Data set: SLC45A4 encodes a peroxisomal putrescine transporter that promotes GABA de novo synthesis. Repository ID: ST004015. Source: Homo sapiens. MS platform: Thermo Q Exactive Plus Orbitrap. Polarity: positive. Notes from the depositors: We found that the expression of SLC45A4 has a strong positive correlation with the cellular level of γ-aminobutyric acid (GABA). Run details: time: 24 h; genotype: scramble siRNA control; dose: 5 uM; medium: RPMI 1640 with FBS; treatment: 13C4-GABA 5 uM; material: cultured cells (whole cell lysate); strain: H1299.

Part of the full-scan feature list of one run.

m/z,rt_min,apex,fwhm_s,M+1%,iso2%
308.206,1.25,4.1e4,4,-,-
313.273,1.25,3.6e4,3,-,-
569.276,1.26,5.0e4,3,-,-
415.218,1.26,4.9e4,3,-,-
306.300,1.26,4.1e4,3,-,-
606.237,1.26,7.8e4,6,-,-
432.237,1.26,7.4e4,3,-,-
463.327,1.26,4.3e4,2,-,-
409.280,1.27,4.8e4,3,-,-
170.117,1.27,4.3e4,2,-,-
414.214,1.28,2.0e5,6,-,-
816.584,1.28,7.7e4,2,-,-
854.566,1.28,1.7e5,4,49,-
538.162,1.28,1.3e5,7,-,-
423.769,1.28,8.3e4,5,-,-
686.202,1.28,8.0e4,10,-,-
316.001,1.28,8.0e4,5,-,-
326.377,1.28,7.8e4,6,-,-
404.206,1.28,6.8e4,4,-,-
885.615,1.29,1.2e5,4,-,-
722.555,1.29,1.2e5,7,-,-
818.565,1.29,8.5e4,5,-,-
802.534,1.29,8.4e4,3,-,-
773.492,1.29,7.1e4,5,-,-
886.628,1.29,2.8e5,6,-,-
822.597,1.29,2.4e5,6,61,-
856.580,1.29,1.8e5,6,55,-
828.549,1.29,1.7e5,4,51,-
818.601,1.29,9.6e4,5,-,-
700.571,1.30,2.8e5,6,48,-
892.677,1.30,1.8e5,5,52,-
861.616,1.30,1.8e5,4,-,-
820.618,1.30,1.6e5,5,42,-
859.599,1.30,1.6e5,5,-,-
611.184,1.30,1.5e5,10,-,-
888.641,1.30,1.3e5,6,52,-
821.585,1.30,1.3e5,4,-,-
774.540,1.30,1.2e5,4,-,-
232.169,1.30,1.1e5,7,-,-
790.570,1.30,1.1e5,3,-,-
779.537,1.30,1.1e5,5,-,-
788.518,1.30,1.0e5,2,-,-
776.554,1.30,9.4e4,3,-,-
819.571,1.30,8.9e4,3,-,-
758.220,1.30,8.6e4,11,74,-
764.556,1.30,7.8e4,3,-,-
912.644,1.30,7.7e4,6,-,-
781.590,1.30,6.7e4,4,-,-
838.554,1.30,6.2e4,2,-,-
749.528,1.30,2.0e5,5,-,-
791.538,1.30,1.8e5,5,-,-
884.612,1.30,1.7e5,6,-,-
738.539,1.30,8.3e4,3,-,-
184.073,1.30,6.0e4,2,-,-
716.557,1.31,2.3e5,5,-,-
742.572,1.31,1.8e5,6,51,-
410.761,1.31,9.8e4,7,-,-
795.066,1.31,5.3e4,4,-,-
610.183,1.31,2.7e5,8,-,-
824.648,1.31,1.7e5,5,59,-
537.165,1.31,1.7e5,9,-,-
398.761,1.31,1.5e5,9,68,-
914.660,1.31,1.3e5,6,56,-
796.075,1.31,1.3e5,6,59,-
776.608,1.31,1.2e5,5,-,-
796.523,1.31,1.1e5,5,-,-
369.351,1.31,1.1e5,10,-,-
577.518,1.31,8.4e4,5,-,-
842.633,1.31,7.3e4,7,-,-
910.627,1.31,6.0e4,4,-,-
324.274,1.31,4.7e4,2,-,-
748.525,1.32,3.1e5,5,-,-
798.596,1.32,3.0e5,5,47,-
858.596,1.32,2.8e5,6,-,-
860.613,1.32,2.8e5,6,-,-
771.569,1.32,2.8e5,5,-,-
412.777,1.32,1.9e5,10,59,-
752.518,1.32,1.5e5,5,62,-
824.612,1.32,9.6e4,6,-,-
890.582,1.32,8.1e4,6,-,-
769.050,1.32,7.9e4,5,-,-
400.772,1.32,6.0e4,7,-,-
798.632,1.32,5.9e4,3,-,-
190.050,1.32,5.3e4,4,-,-
764.519,1.32,2.1e5,5,58,-
690.540,1.32,1.9e5,4,-,-
692.521,1.32,1.8e5,4,38,-
820.581,1.32,1.6e5,4,-,-
887.632,1.32,1.5e5,6,-,-
770.508,1.32,1.4e5,6,-,-
890.661,1.32,1.4e5,6,66,-
685.202,1.32,1.3e5,11,-,-
783.067,1.32,1.2e5,4,58,-
726.504,1.32,1.2e5,5,-,-
748.612,1.32,1.1e5,5,-,-
714.504,1.32,6.7e4,3,-,-
720.587,1.33,3.0e5,5,41,-
692.557,1.33,2.3e5,4,-,-
751.544,1.33,2.3e5,5,-,-
822.634,1.33,2.1e5,5,58,-
684.201,1.33,1.8e5,11,-,-
385.753,1.33,1.6e5,7,63,-
776.579,1.33,1.3e5,4,77,97
845.655,1.33,1.2e5,8,-,-
738.504,1.33,1.1e5,5,56,-
702.540,1.33,1.1e5,4,-,-
740.554,1.33,1.1e5,5,-,-
313.333,1.33,9.5e4,4,-,-
771.068,1.33,8.8e4,4,-,-
800.575,1.33,8.7e4,3,-,-
826.592,1.33,7.9e4,3,-,-
235.153,1.33,5.8e4,3,-,-
424.776,1.33,4.9e4,2,-,-
797.622,1.34,1.5e5,6,-,-
690.506,1.34,1.5e5,4,50,-
717.560,1.34,1.2e5,5,-,-
749.582,1.34,1.1e5,5,-,-
625.659,1.34,1.1e5,4,-,-
782.058,1.34,9.8e4,4,-,-
817.623,1.34,9.3e4,5,-,-
850.628,1.34,7.1e4,4,-,-
284.330,1.34,7.0e4,3,-,-
702.505,1.34,6.8e4,4,-,-
778.535,1.34,1.6e5,5,-,-
824.550,1.34,1.1e5,7,-,-
217.106,1.34,1.1e5,3,-,-
799.539,1.34,1.1e5,6,-,-
758.060,1.34,1.1e5,3,-,-
772.074,1.34,9.3e4,4,-,-
314.341,1.34,7.7e4,5,-,-
884.565,1.34,5.0e4,3,-,-
844.651,1.35,2.4e5,8,-,-
819.639,1.35,2.1e5,8,-,-
864.570,1.35,1.4e5,6,47,-
729.522,1.35,1.3e5,6,-,-
858.549,1.35,1.2e5,8,58,-
381.253,1.35,5.9e4,4,-,-
358.367,1.35,1.6e5,4,-,-
342.354,1.35,1.1e5,6,-,-
411.769,1.35,1.0e5,8,-,-
612.181,1.35,1.0e5,7,-,-
693.560,1.35,8.9e4,4,-,-
462.146,1.35,6.2e4,1,-,-
798.534,1.36,2.1e5,7,-,-
256.299,1.36,1.3e5,4,-,-
836.538,1.36,8.3e4,5,-,-
700.488,1.36,6.6e4,2,-,-
825.556,1.36,6.4e4,5,-,-
279.101,1.36,6.1e4,3,-,-
413.783,1.36,4.7e4,2,-,-
701.556,1.37,1.8e5,4,-,-
713.711,1.37,1.1e5,3,-,-
344.329,1.37,9.2e4,4,-,-
359.163,1.37,8.1e4,2,-,-
650.437,1.37,7.6e4,4,-,-
675.542,1.37,1.5e5,4,-,-
846.664,1.37,5.9e4,5,-,-
905.592,1.37,5.8e4,2,-,-
356.977,1.37,5.4e4,4,-,-
286.948,1.38,6.5e4,27,-,-
331.208,1.38,6.1e4,4,-,-
725.555,1.38,2.0e5,4,39,-
304.007,1.38,2.0e5,14,-,-
522.354,1.38,1.7e5,5,-,-
362.956,1.38,9.9e4,15,-,-
356.989,1.38,7.6e4,24,-,-
902.571,1.38,6.4e4,4,-,-
263.031,1.38,6.2e4,9,-,-
298.273,1.38,5.1e4,1,-,-
183.061,1.39,1.3e5,28,-,-
304.285,1.39,1.1e5,5,-,-
904.587,1.39,1.1e5,6,-,-
702.563,1.39,8.5e4,3,-,-
689.557,1.39,8.2e4,3,-,-
240.027,1.39,6.7e4,8,-,-
530.287,1.39,5.5e4,3,-,-
524.334,1.39,5.4e4,3,-,-
496.339,1.39,2.4e5,5,33,-
524.370,1.39,1.4e5,4,-,-
244.263,1.39,5.6e4,4,-,-
250.177,1.39,4.6e4,4,-,-
416.372,1.39,4.5e4,3,-,-
335.105,1.39,4.0e4,2,-,-
478.323,1.40,1.4e5,4,-,-
316.001,1.40,9.9e4,14,-,-
216.128,1.40,6.3e4,5,-,-
351.000,1.40,6.1e4,10,-,-
478.763,1.40,5.7e4,3,-,-
230.247,1.40,5.4e4,3,-,-
195.031,1.40,5.4e4,9,-,-
225.029,1.40,3.9e4,3,-,-
240.180,1.40,3.1e5,23,-,-
104.107,1.40,1.5e5,19,-,-
284.206,1.40,9.1e4,5,-,-
391.777,1.40,6.7e4,4,-,-
266.172,1.40,6.2e4,5,-,-
518.320,1.40,5.5e4,3,-,-
289.125,1.40,5.0e4,3,-,-
344.227,1.40,4.7e4,7,-,-
205.998,1.40,4.6e4,2,-,-
168.154,1.41,1.7e5,3,-,-
360.957,1.41,1.0e5,12,-,-
252.188,1.41,5.1e4,3,-,-
270.001,1.41,4.4e4,7,-,-
201.996,1.42,6.2e4,26,-,-
117.091,1.42,5.6e4,5,-,-
245.135,1.42,5.3e4,8,-,-
200.946,1.42,5.2e4,13,-,-
292.959,1.42,4.8e4,7,-,-
226.047,1.42,6.1e4,19,-,-
503.976,1.42,5.8e4,13,-,-
302.243,1.42,4.0e4,2,-,-
182.025,1.43,2.7e5,24,-,-
239.665,1.43,2.2e5,14,-,-
211.012,1.43,1.3e5,12,-,-
315.963,1.43,1.1e5,23,-,-
195.624,1.43,8.9e4,4,-,-
196.126,1.43,6.7e4,16,-,-
154.645,1.43,6.0e4,3,-,-
457.958,1.43,4.9e4,13,-,-
243.053,1.43,4.3e4,15,-,-
204.226,1.43,2.1e5,10,-,-
198.951,1.43,1.1e5,18,-,-
130.122,1.43,6.8e4,15,-,-
115.619,1.43,6.6e4,14,-,-
264.977,1.43,6.2e4,14,-,-
200.128,1.43,5.3e4,7,-,-
92.071,1.44,8.6e4,11,-,-
223.002,1.44,4.3e4,7,-,-
166.054,1.44,3.0e5,27,-,-
152.948,1.44,2.7e5,13,-,-
154.005,1.44,2.4e5,23,-,-
231.254,1.44,2.3e5,9,-,-
157.083,1.44,1.4e5,9,-,-
266.974,1.44,1.4e5,15,-,-
237.978,1.44,1.1e5,15,-,-
72.081,1.44,8.7e4,28,-,-
449.336,1.44,7.1e4,20,-,-
195.044,1.44,7.0e4,22,-,-
508.990,1.44,5.8e4,8,-,-
365.018,1.44,5.5e4,16,-,-
420.278,1.44,5.4e4,25,-,-
170.117,1.44,5.3e4,23,-,-
388.253,1.44,4.8e4,4,-,-
125.107,1.44,4.5e4,2,-,-
596.903,1.44,4.5e4,4,-,-
436.943,1.44,4.3e4,8,-,-
329.006,1.45,3.0e5,18,-,-
114.128,1.45,2.8e5,14,-,-
174.149,1.45,2.8e5,14,-,-
139.018,1.45,1.5e5,21,-,-
281.951,1.45,1.2e5,16,-,-
297.006,1.45,1.2e5,26,-,-
261.130,1.45,1.0e5,9,-,-
256.175,1.45,9.8e4,20,-,-
440.002,1.45,8.1e4,17,-,-
342.959,1.45,7.9e4,14,-,-
460.962,1.45,7.7e4,16,-,-
397.966,1.45,7.3e4,16,-,-
300.201,1.45,6.1e4,7,-,-
186.024,1.45,6.0e4,21,-,-
424.962,1.45,5.9e4,14,-,-
274.974,1.45,5.8e4,18,-,-
343.009,1.45,5.8e4,12,-,-
182.982,1.45,5.0e4,14,-,-
432.279,1.45,3.9e4,3,-,-
184.971,1.45,1.3e5,16,-,-
414.952,1.45,1.0e5,13,-,-
194.117,1.45,9.4e4,32,-,-
301.983,1.45,9.2e4,14,-,-
438.942,1.45,8.3e4,15,-,-
356.939,1.45,8.1e4,15,-,-
332.989,1.45,7.7e4,16,-,-
84.081,1.45,7.5e4,16,-,-
178.122,1.45,7.4e4,23,-,-
74.061,1.45,7.2e4,41,-,-
160.180,1.45,6.1e4,12,-,-
218.107,1.45,5.9e4,9,-,-
325.018,1.45,5.1e4,23,-,-
106.997,1.45,4.9e4,12,-,-
252.939,1.45,4.8e4,1,-,-
145.133,1.45,4.5e4,35,-,-
189.052,1.45,3.7e4,2,-,-
419.274,1.46,2.4e5,29,-,-
167.169,1.46,2.1e5,14,-,-
255.980,1.46,1.9e5,24,-,-
299.970,1.46,1.7e5,22,-,-
480.978,1.46,1.3e5,15,-,-
154.946,1.46,1.2e5,12,-,-
112.978,1.46,1.1e5,23,-,-
578.958,1.46,1.1e5,12,-,-
90.092,1.46,1.1e5,26,-,-
584.975,1.46,9.5e4,12,-,-
411.009,1.46,7.9e4,13,-,-
175.180,1.46,7.1e4,12,-,-
168.946,1.46,6.4e4,15,-,-
325.036,1.46,6.3e4,15,-,-
300.023,1.46,5.8e4,21,-,-
184.024,1.46,5.7e4,19,-,-
142.134,1.46,5.2e4,9,-,-
190.049,1.46,4.2e4,4,-,-
256.964,1.47,3.1e5,17,-,-
496.956,1.47,3.1e5,15,-,-
112.112,1.47,2.8e5,13,-,-
183.024,1.47,2.5e5,23,-,-
147.162,1.47,1.9e5,11,-,-
455.979,1.47,1.6e5,14,-,-
249.001,1.47,1.5e5,16,-,-
196.952,1.47,9.2e4,17,-,-
126.022,1.47,8.7e4,20,-,-
264.985,1.47,8.6e4,12,-,-
187.191,1.47,8.1e4,10,-,-
183.011,1.47,7.1e4,19,-,-
324.041,1.47,7.0e4,18,-,-
323.991,1.47,6.5e4,16,-,-
279.101,1.47,5.6e4,39,-,-
156.102,1.47,4.3e4,7,-,-
383.986,1.47,3.8e4,2,-,-
225.997,1.47,2.1e5,17,-,-
177.007,1.47,2.0e5,18,-,-
298.994,1.47,1.7e5,16,-,-
97.992,1.47,1.3e5,21,-,-
378.959,1.47,1.3e5,20,-,-
127.123,1.47,4.9e4,18,-,-
89.060,1.47,4.7e4,8,-,-
243.045,1.47,4.6e4,8,-,-
100.087,1.48,9.2e4,18,-,-
286.941,1.48,8.4e4,13,-,-
116.107,1.48,7.4e4,19,-,-
168.052,1.48,7.2e4,25,-,-
90.977,1.48,7.1e4,13,-,-
392.347,1.48,6.4e4,11,-,-
280.979,1.48,5.9e4,23,-,-
562.981,1.48,5.7e4,12,-,-
112.087,1.48,5.6e4,15,-,-
139.050,1.48,4.9e4,25,-,-
204.015,1.48,2.4e5,16,-,-
116.986,1.48,9.2e4,18,-,-
202.019,1.48,7.7e4,15,-,-
222.112,1.48,4.3e4,4,-,-
317.958,1.48,4.2e4,6,-,-
106.972,1.48,4.2e4,7,-,-
474.974,1.48,3.9e4,8,-,-
166.048,1.48,3.9e4,8,-,-
763.593,1.48,3.4e4,3,-,-
188.175,1.49,1.6e5,14,-,-
189.018,1.49,1.1e5,23,-,-
141.998,1.49,1.1e5,21,-,-
159.185,1.49,1.0e5,12,-,-
107.120,1.49,7.1e4,15,-,-
237.944,1.49,6.9e4,26,-,-
202.180,1.49,6.7e4,22,-,-
174.082,1.49,6.2e4,11,-,-
150.112,1.49,5.4e4,24,-,-
201.020,1.49,3.5e4,5,-,-
146.117,1.49,2.8e5,23,-,-
186.043,1.49,1.8e5,16,-,-
101.071,1.49,9.3e4,28,-,-
242.046,1.49,4.3e4,10,-,-
364.016,1.50,2.5e5,18,-,-
486.995,1.50,1.1e5,11,-,-
330.008,1.50,5.6e4,14,-,-
101.116,1.50,5.4e4,15,-,-
145.097,1.50,4.9e4,31,-,-
359.991,1.50,4.4e4,1,-,-
263.031,1.50,4.2e4,4,-,-
348.977,1.50,3.9e4,3,-,-
140.985,1.50,3.6e4,9,-,-
358.011,1.50,2.1e5,14,-,-
323.002,1.50,2.0e5,13,-,-
316.985,1.50,1.0e5,13,-,-
398.988,1.50,9.8e4,12,-,-
129.052,1.50,8.7e4,11,-,-
210.956,1.50,5.1e4,10,-,-
185.049,1.50,4.7e4,11,-,-
406.989,1.50,4.6e4,11,-,-
660.961,1.50,4.5e4,6,-,-
106.086,1.51,1.5e5,21,-,-
134.117,1.51,1.3e5,24,-,-
226.072,1.51,8.6e4,17,-,-
296.956,1.51,7.8e4,25,-,-
301.140,1.51,7.0e4,21,-,-
282.025,1.51,4.1e4,7,-,-
228.971,1.51,3.7e4,5,-,-
215.977,1.51,1.0e5,11,-,-
204.945,1.51,5.4e4,25,-,-
202.056,1.52,1.8e5,20,-,-
208.024,1.52,1.5e5,18,-,-
265.176,1.52,7.0e4,17,-,-
132.065,1.52,4.7e4,6,-,-
481.980,1.52,3.6e4,2,-,-
158.165,1.53,2.4e5,26,-,-
340.996,1.53,1.2e5,25,-,-
136.062,1.53,6.9e4,41,-,-
115.087,1.53,6.6e4,30,-,-
272.200,1.53,4.6e4,38,-,-
214.953,1.53,4.2e4,12,-,-
759.219,1.53,3.9e4,2,-,-
243.178,1.53,3.8e4,34,-,-
148.172,1.53,3.8e4,6,-,-
